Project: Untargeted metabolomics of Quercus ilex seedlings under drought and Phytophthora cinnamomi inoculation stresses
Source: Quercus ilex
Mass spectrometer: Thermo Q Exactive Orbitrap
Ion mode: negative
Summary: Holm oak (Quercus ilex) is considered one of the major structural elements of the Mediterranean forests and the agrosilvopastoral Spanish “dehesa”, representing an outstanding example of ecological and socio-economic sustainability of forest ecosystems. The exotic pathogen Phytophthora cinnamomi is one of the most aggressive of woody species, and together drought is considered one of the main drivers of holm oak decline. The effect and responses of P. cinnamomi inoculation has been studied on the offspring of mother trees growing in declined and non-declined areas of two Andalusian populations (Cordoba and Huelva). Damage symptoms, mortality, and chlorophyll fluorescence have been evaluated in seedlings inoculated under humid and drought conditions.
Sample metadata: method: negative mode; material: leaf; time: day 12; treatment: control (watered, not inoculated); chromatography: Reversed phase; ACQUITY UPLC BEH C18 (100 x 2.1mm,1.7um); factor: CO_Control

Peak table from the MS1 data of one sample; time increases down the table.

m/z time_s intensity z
95.0138 29 1.4e6 -
227.0769 29 1.3e6 -
255.0722 29 1.1e6 -
303.9207 29 1.1e6 -
283.0668 29 8.4e5 -
309.0634 30 7.3e6 -
321.0130 30 7.0e6 -
138.9706 30 6.0e6 -
213.0169 30 5.9e6 -
601.1387 30 5.4e6 -
94.9807 30 5.4e6 -
197.0665 30 5.1e6 -
409.0780 30 4.4e6 -
196.9760 30 4.3e6 -
99.0086 30 3.8e6 -
251.0407 30 2.5e6 -
447.1353 30 2.2e6 -
281.0511 30 1.8e6 -
393.0812 30 1.6e6 -
79.9572 30 1.3e6 -
514.1483 30 9.4e5 -
365.0389 30 7.3e6 -
399.1143 30 5.6e6 -
227.0324 30 4.5e6 -
149.0089 30 3.0e6 -
535.1513 30 2.8e6 -
297.0824 30 2.3e6 -
604.1724 30 2.3e6 -
360.0237 30 2.2e6 -
593.1929 30 2.2e6 -
385.0983 30 1.3e6 -
373.1348 30 1.3e6 -
277.0143 30 7.4e6 -
369.1035 30 7.1e6 -
84.9511 30 6.7e6 -
505.1778 30 5.8e6 -
85.0293 30 4.8e6 -
95.7816 30 3.9e6 -
394.1127 30 2.6e6 -
151.0069 30 2.1e6 -
